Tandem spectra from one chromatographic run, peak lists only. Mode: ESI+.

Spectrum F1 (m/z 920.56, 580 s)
strong (>30%): 563.2291 564.2324
medium (5-30%): 591.2224 535.2321 623.2512 517.2230 547.2343 592.2245 581.2366 624.2546 554.2498 518.2319 536.2368 553.2460 311.2936 582.2429 565.2361 548.2378 641.2586 69.0704 519.2431 534.2262

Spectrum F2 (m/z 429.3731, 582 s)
strong (>30%): 165.0910
medium (5-30%): 57.0706 163.1117 71.0861 205.1224 191.1066 177.0910 149.0960 164.0833 85.1016 166.0942 95.0859 175.1117
weak (<5%): 219.1379 81.0704 69.0705 201.1275 109.1014 83.0861 187.1119 137.0961 97.1015

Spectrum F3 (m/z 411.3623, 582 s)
strong (>30%): 83.0860 97.0651 69.0704
medium (5-30%): 109.0650 81.0703 55.0549 411.3617 57.0705 97.1012 95.0858 71.0861 109.1015 107.0861 121.1014 135.1168
weak (<5%): 123.1169 163.1482 175.1121 161.0961 84.0894 133.1010 85.1016

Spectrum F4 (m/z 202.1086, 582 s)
strong (>30%): 161.0820
medium (5-30%): 120.0557 202.1088 179.0925 93.0451 79.0295
weak (<5%): 162.0867 121.0639 134.0711 68.0499 95.0605 114.9561 159.1164 119.0605 175.0982

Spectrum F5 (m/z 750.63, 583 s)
strong (>30%): 750.6299
weak (<5%): 152.0822 465.3544 391.3365 596.6088 99.9460

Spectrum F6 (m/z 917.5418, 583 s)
strong (>30%): 561.2120 545.2173 487.2131 589.2147
medium (5-30%): 562.2147 533.2170 515.2075 529.2249 63.8970 621.2320 501.2316 517.2253 546.2203 488.2206 839.5042 551.2298 534.2244 530.2260 590.2166 474.2037 499.2129 571.1946

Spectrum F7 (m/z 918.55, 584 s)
strong (>30%): 561.2125 562.2157
medium (5-30%): 545.2183 515.2063 589.2051 487.2123 533.2176 590.2079 546.2213 516.2121 621.2338 534.2228 563.2223 622.2363 488.2175 529.2268 571.1980 501.2283 531.2435 551.2285 543.2039 572.2019

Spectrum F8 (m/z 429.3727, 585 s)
strong (>30%): 165.0910
medium (5-30%): 57.0706 163.1116 71.0861 191.1066 205.1224 177.0909 164.0832 149.0961 85.1016 166.0942 81.0704 95.0859 219.1378 175.1118
weak (<5%): 109.1014 69.0705 83.0860 233.1529 137.0960 201.1269 187.1118

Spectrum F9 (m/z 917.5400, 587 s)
strong (>30%): 561.2133
medium (5-30%): 589.2070 545.2186 562.2156 515.2074 533.2173 621.2332 571.1965 534.2213 543.2020 579.2214 546.2220 590.2090 516.2170 551.2297 487.2130 69.0704
weak (<5%): 517.2302 622.2367 489.1860 578.2160 580.2284

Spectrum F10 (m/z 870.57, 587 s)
strong (>30%): 533.2550 593.2759 592.2682
medium (5-30%): 459.2176 519.2388 460.2247
weak (<5%): 531.2394 492.2521 532.2463 461.2327 505.2202 520.2455 577.2444 560.2411

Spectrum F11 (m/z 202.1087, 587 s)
strong (>30%): 161.0822
medium (5-30%): 120.0558 202.1091 179.0928 79.0296 162.0879
weak (<5%): 93.0450 134.0711 121.0642 119.0606 68.0499 95.0607 175.0976

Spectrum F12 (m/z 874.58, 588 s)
strong (>30%): 594.2788 595.2826 534.2587 535.2618 593.2742
medium (5-30%): 533.2557 596.2854 536.2646 460.2220 461.2272 462.2339 592.2685 521.2469
weak (<5%): 520.2432 459.2193 493.2560 463.2388 492.2533 69.0698 494.2578 579.2504 562.2496

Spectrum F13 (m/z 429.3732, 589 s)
strong (>30%): 165.0909
medium (5-30%): 57.0705 163.1115 205.1220 71.0861 164.0829 177.0909 191.1065 149.0959 85.1016 166.0942 95.0858
weak (<5%): 81.0702 219.1378 175.1116 69.0704 109.1012 83.0859 201.1274 311.2941 233.1533 159.1165

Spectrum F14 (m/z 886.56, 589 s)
strong (>30%): 549.2496 531.2391 609.2701 503.2450 591.2598 559.2338 521.2595 475.2111 548.2404
medium (5-30%): 608.2619 515.2448 547.2333 550.2557 577.2450 535.2312 485.2340 536.2402 533.2586 477.2259 607.2551 563.2656 476.2123

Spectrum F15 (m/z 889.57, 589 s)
strong (>30%): 550.2528 532.2424 610.2733 504.2480 549.2477 560.2367 592.2631 551.2581 531.2392 503.2434 609.2689 522.2620 611.2770 516.2476
medium (5-30%): 559.2339 533.2458 476.2144 591.2614 593.2646 521.2591 515.2438 477.2198

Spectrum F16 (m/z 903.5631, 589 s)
strong (>30%): 519.2426 592.2679 531.2403 533.2596 565.2465 547.2349 459.2176 537.2520 591.2648 593.2639 597.2717 625.2656 607.2530 460.2239 843.5046 520.2496 532.2457 566.2489 589.2447 505.2200
medium (5-30%): 564.2344 548.2347

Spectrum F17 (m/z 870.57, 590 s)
strong (>30%): 533.2549 593.2757 592.2681
medium (5-30%): 459.2177 519.2390 460.2243
weak (<5%): 532.2461 492.2522 531.2399 461.2324 577.2449 520.2446 505.2195 560.2407 534.2574

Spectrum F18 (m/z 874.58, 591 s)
strong (>30%): 594.2777 595.2816 535.2609 534.2578 593.2732 533.2545
medium (5-30%): 596.2842 536.2637 461.2260 460.2214 462.2327 592.2682
weak (<5%): 459.2167 521.2448 520.2422 493.2546 463.2393 492.2514 494.2591 519.2346 597.2883 507.2256

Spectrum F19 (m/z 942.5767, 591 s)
strong (>30%): 603.2603 619.2548 604.2631 620.2584 606.2476 547.2332
medium (5-30%): 607.2516 663.2830 592.2677 664.2838 531.2396 608.2601 533.2492 621.2635 519.2437 488.2168 579.2237 459.2164 605.2624 591.2632 548.2369 460.2241

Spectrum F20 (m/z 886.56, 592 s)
strong (>30%): 549.2517 531.2398 609.2711 503.2461 591.2607 559.2345 475.2119 548.2406 608.2630 521.2612 547.2341
medium (5-30%): 515.2457 550.2565 535.2331 477.2267 485.2346 533.2604 536.2406 577.2448 607.2555 563.2663 476.2145

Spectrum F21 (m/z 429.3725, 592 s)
strong (>30%): 165.0911
medium (5-30%): 57.0706 163.1117 205.1226 71.0862 191.1066 177.0910 149.0961 164.0835 95.0860 415.1506 85.1017 81.0705 109.1017 219.1380 166.0945 311.2946
weak (<5%): 175.1122 69.0704 83.0861 201.1274 401.1778

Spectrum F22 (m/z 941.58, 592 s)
strong (>30%): 603.2610 619.2558 606.2479 620.2603
medium (5-30%): 604.2646 663.2817 547.2340 607.2510 592.2684 488.2200 531.2418 591.2618 546.2261 635.2874 519.2432 664.2838 560.2414 575.2716 608.2622 473.1986 561.2510 545.2180

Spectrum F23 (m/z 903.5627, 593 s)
strong (>30%): 519.2409 531.2398 592.2684 537.2525 565.2449 547.2332 533.2575 591.2616 597.2717 625.2648 459.2185 520.2463 593.2476 460.2251
medium (5-30%): 532.2454 581.2391 503.2477 607.2548 566.2515 575.2284 505.2237 548.2331

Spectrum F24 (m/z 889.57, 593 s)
strong (>30%): 550.2548 532.2425 610.2740 504.2480 549.2496 592.2637 560.2372 609.2692 503.2440 551.2601 531.2392 533.2477 522.2629 593.2684 476.2149 516.2468 611.2783
medium (5-30%): 591.2598 559.2335 521.2600 505.2550 477.2198

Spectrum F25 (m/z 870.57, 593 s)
strong (>30%): 533.2553 593.2762 592.2685
medium (5-30%): 459.2180 519.2392 460.2249
weak (<5%): 532.2461 531.2400 492.2533 461.2331 577.2453 520.2451 560.2416 505.2202 491.2454

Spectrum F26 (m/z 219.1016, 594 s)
strong (>30%): 189.0911 174.0677 219.1017 201.0910
medium (5-30%): 159.0806 131.0857 157.0650 141.0700 169.0650 190.0945 129.0701 175.0756 186.0678 170.0729 191.1072 158.0725
weak (<5%): 202.0943 137.0594 160.0838

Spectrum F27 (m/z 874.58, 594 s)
strong (>30%): 594.2773 595.2810 534.2574 535.2606 593.2725 533.2543
medium (5-30%): 596.2841 536.2637 461.2258 460.2208 462.2328 592.2672
weak (<5%): 521.2456 459.2168 520.2418 493.2528 494.2576 463.2389 562.2512 492.2509 519.2326 69.0704

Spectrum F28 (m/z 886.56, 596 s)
strong (>30%): 549.2516 609.2711 531.2399 503.2458 591.2609 559.2344 521.2605 608.2629 547.2345 475.2121 548.2408
medium (5-30%): 515.2454 550.2566 533.2589 535.2325 577.2456 593.2782 477.2261 485.2345 607.2556 536.2411 563.2661

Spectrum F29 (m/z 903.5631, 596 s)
strong (>30%): 565.2462 625.2665 566.2495
medium (5-30%): 624.2595 626.2695 593.2396 531.2399 537.2534 519.2441 491.2047 592.2710 567.2616 597.2738 533.2578 591.2620 492.2173 547.2362 581.2410 551.2277
weak (<5%): 459.2211 564.2339 503.2493

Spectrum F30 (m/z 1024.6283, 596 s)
strong (>30%): 535.2350 491.2446 517.2245 463.2495
medium (5-30%): 536.2382 490.2375 534.2264 561.2139 492.2485 518.2269 621.2328 507.2401 620.2271
weak (<5%): 464.2538 593.2397 785.5363 562.2170 434.2090 813.5292 435.2146 728.3175

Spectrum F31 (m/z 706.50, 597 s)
strong (>30%): 495.2659 439.2035
medium (5-30%): 496.2696 383.1403 551.3289 440.2073 57.0707
weak (<5%): 552.3316

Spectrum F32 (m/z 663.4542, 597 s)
strong (>30%): 439.2033 495.2660 383.1407
medium (5-30%): 496.2693 440.2064 57.0706 327.0772 384.1436
weak (<5%): 551.3287 463.3549

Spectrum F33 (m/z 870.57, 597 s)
strong (>30%): 533.2557 593.2767 592.2690
medium (5-30%): 459.2183 519.2396 460.2250
weak (<5%): 532.2468 531.2405 492.2533 461.2331 577.2463 520.2454 505.2203 560.2420

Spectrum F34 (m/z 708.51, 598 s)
strong (>30%): 495.2645 496.2679 439.2020 440.2055
medium (5-30%): 497.2714 383.1398 551.3269 57.0705 552.3298 384.1423
weak (<5%): 441.2080

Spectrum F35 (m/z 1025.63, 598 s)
strong (>30%): 535.2342 536.2375 491.2438 517.2238 463.2497
medium (5-30%): 492.2476 518.2271 490.2370 464.2528 534.2266 561.2126 621.2334 507.2390 537.2411 562.2167
weak (<5%): 593.2389 620.2279 622.2380 435.2151 508.2423 519.2314 786.5446

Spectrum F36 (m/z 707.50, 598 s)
strong (>30%): 495.2661 439.2035 496.2695
medium (5-30%): 440.2068 383.1405 551.3286 57.0706
weak (<5%): 497.2740 552.3336 384.1445

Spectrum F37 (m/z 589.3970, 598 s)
strong (>30%): 589.3969 477.2718 421.2090 533.3347
medium (5-30%): 289.1369 306.1635 250.1008 245.1535 478.2756 534.3379 365.1459 231.0982 422.2116 309.0836 57.0706
weak (<5%): 247.1805 233.0745 469.4049 307.1670 290.1396 71.0861 246.1575

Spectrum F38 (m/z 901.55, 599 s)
strong (>30%): 563.2295 623.2501
medium (5-30%): 564.2325 622.2431 624.2535 579.2616 489.1919 565.2450 490.1972
weak (<5%): 491.2064 519.2407 562.2232 549.2114 69.0705 625.2648 605.2446 550.2189

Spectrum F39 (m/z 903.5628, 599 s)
strong (>30%): 565.2446 625.2656 564.2330 624.2564
medium (5-30%): 566.2488 563.2294 626.2692 623.2495 593.2400 491.2069 567.2608 492.2119
weak (<5%): 69.0706 551.2272 507.2408 594.2440 490.1973 493.2185 580.2646 524.2426 519.2411 579.2612

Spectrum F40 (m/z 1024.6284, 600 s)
strong (>30%): 535.2348 491.2447 517.2243
medium (5-30%): 463.2496 536.2381 534.2272 490.2372 561.2142 518.2274 492.2480 621.2343 464.2535 507.2400 620.2276
weak (<5%): 593.2403 785.5396 462.2515 435.2145 562.2191 813.5334 728.3200 434.2097

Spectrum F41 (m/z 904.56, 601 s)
strong (>30%): 565.2404 625.2615 564.2330 566.2460 624.2538
medium (5-30%): 626.2672 563.2297 623.2481 491.2041 567.2568 492.2124 593.2387
weak (<5%): 581.2689 490.1965 493.2188 627.2722 594.2417 580.2672 551.2245 520.2462 69.0698 521.2405

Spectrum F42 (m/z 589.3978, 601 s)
strong (>30%): 589.3984 477.2730
medium (5-30%): 421.2101 533.3362 289.1376 306.1645 250.1016 478.2776 534.3387 469.4066 365.1489 231.0996 233.0744 422.2143
weak (<5%): 309.0849 203.1070 247.1814 57.0708 470.4084 307.1666 118.9738 205.1235

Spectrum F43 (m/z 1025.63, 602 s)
strong (>30%): 535.2358 536.2390 491.2450 517.2252 463.2507
medium (5-30%): 518.2280 492.2491 464.2539 490.2378 534.2277 561.2155 621.2348 507.2411 562.2192 537.2430
weak (<5%): 620.2278 622.2390 462.2509 508.2449 593.2407 435.2149 785.5395

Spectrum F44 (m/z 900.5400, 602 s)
strong (>30%): 563.2308 623.2520
medium (5-30%): 622.2440 489.1935 579.2631 549.2143
weak (<5%): 561.2148 562.2211 519.2415 490.2004 491.2084 69.0707 605.2410 590.2178 621.2369

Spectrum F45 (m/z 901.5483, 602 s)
strong (>30%): 563.2293 623.2501
medium (5-30%): 564.2323 622.2424 624.2535 489.1917 579.2617
weak (<5%): 549.2117 490.1977 491.2073 562.2201 519.2407 605.2396 595.2568 69.0698

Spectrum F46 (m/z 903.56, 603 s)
strong (>30%): 564.2317 563.2283 565.2388 624.2524 625.2598 623.2474
medium (5-30%): 566.2451 491.2034 490.1955 492.2097 580.2653 622.2418 626.2666
weak (<5%): 69.0704 520.2451 593.2380 606.2419 550.2125 489.1916 596.2595 579.2607 519.2410

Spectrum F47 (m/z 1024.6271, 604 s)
strong (>30%): 535.2341 491.2439 517.2233
medium (5-30%): 463.2493 536.2369 534.2264 490.2361 561.2134 518.2266 492.2477 507.2386 621.2319 464.2536
weak (<5%): 620.2267 813.5240 593.2405 785.5361 562.2156 728.3177 434.2086 462.2421 435.2118

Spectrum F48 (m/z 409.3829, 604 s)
strong (>30%): 95.0860 109.1015 81.0704 163.1483 137.1327 123.1172 149.1327 121.1016
medium (5-30%): 135.1169 69.0706 107.0861 203.1795 161.1324 147.1172 111.1173 191.1797 189.1645 177.1637 205.1958 133.1015 83.0861 409.3823

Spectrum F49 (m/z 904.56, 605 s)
strong (>30%): 565.2432 625.2631 566.2473 626.2675
medium (5-30%): 624.2549 564.2322 567.2553 593.2637 845.5195 491.2053 533.2575 492.2099 69.0704 507.2433 627.2729 563.2274 594.2405
weak (<5%): 83.0860 493.2213 64.0607 71.0860 568.2689

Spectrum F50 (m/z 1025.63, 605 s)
strong (>30%): 535.2341 536.2374 491.2435 517.2239
medium (5-30%): 463.2490 492.2477 518.2269 464.2523 490.2366 534.2267 561.2117 507.2386 621.2354 537.2427 562.2167
weak (<5%): 620.2255 622.2366 519.2354 435.2129 462.2480 593.2344 516.2111

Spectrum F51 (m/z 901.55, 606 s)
strong (>30%): 563.2285 623.2492
medium (5-30%): 564.2324 622.2415 624.2522 489.1901 579.2604 490.1969
weak (<5%): 491.2052 519.2423 562.2178 595.2572 535.2352 605.2410 591.2623 565.2440 69.0705 549.2064 521.2156 593.2353 590.2162

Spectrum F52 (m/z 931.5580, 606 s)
strong (>30%): 871.5359 931.5559 872.5397
medium (5-30%): 593.2762 607.2930 533.2551 667.3099 843.5425 461.2328 575.2665 459.2163 473.2330 460.2246 594.2786 609.3062 339.2896 608.2979 844.5435
weak (<5%): 487.2496 95.0858 534.2569 515.2437

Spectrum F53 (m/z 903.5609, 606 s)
strong (>30%): 565.2442 625.2643
medium (5-30%): 564.2322 566.2478 624.2548 563.2281 626.2695 593.2382 547.2346 491.2060 623.2473 845.5201 567.2571 591.2613 507.2415 492.2063 69.0704
weak (<5%): 519.2422 531.2379 551.2257 548.2386 592.2639

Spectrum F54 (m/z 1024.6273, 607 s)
strong (>30%): 535.2346 491.2443 517.2241 463.2495
medium (5-30%): 536.2374 534.2271 490.2374 561.2123 492.2482 518.2260 621.2347 507.2397 620.2272
weak (<5%): 464.2518 593.2407 562.2144 813.5307 435.2182 462.2414 728.3183 434.2101 489.2292

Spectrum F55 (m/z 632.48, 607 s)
strong (>30%): 204.1123
medium (5-30%): 451.3538 147.0416
weak (<5%): 367.1894 205.1161 365.1715 366.1789 95.0860 229.7923 109.1022 314.2747 172.1241

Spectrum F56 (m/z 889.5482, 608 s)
strong (>30%): 551.2291 611.2500
medium (5-30%): 552.2327 610.2422 612.2530 477.1918 63.8909 478.1960
weak (<5%): 537.2120 550.2176 479.2059 549.2132 534.2582 510.2285 594.2843 593.2577 69.0699 579.2213 578.2149

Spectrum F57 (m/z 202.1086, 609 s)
strong (>30%): 161.0824
medium (5-30%): 120.0561 202.1100 179.0931 93.0454
weak (<5%): 162.0872 121.0638 95.0609 134.0718 68.0501 79.0297 119.0609 145.1015 175.0982

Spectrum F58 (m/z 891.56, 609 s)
strong (>30%): 552.2332 612.2538 551.2297 611.2493
medium (5-30%): 553.2360 613.2566 478.1979 610.2407 479.2020 477.1920
weak (<5%): 480.2087 538.2153 554.2383 69.0706 510.2229 511.2307 537.2137 579.2255 614.2602 584.2575

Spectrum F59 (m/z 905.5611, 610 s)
strong (>30%): 845.5282 593.2769 533.2558 827.5481 905.5502 846.5311
medium (5-30%): 887.5703 459.2182 575.2664 473.2337 828.5506 461.2337 607.2919 594.2800 534.2594 517.2618 888.5713 515.2455 460.2246 487.2508 667.3126 547.2734

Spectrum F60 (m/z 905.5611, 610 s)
strong (>30%): 846.5320 845.5296 593.2769 533.2560 828.5515 827.5486 594.2795 534.2596 905.5491
medium (5-30%): 888.5704 461.2335 847.5319 460.2232 473.2350 575.2659 887.5696 459.2174 607.2922 517.2592 487.2516 474.2388 576.2693

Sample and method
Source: Euphorbiaceae
MS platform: Q-Exactive Plus
Preparation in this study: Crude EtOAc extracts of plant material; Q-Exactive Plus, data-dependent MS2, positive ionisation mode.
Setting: New Caledonia
Method: Q-Exactive Plus, ddMS2, positive mode
Extract: ethyl acetate
Material: plant crude extract
Study: New Caledonian Euphorbiaceae part1
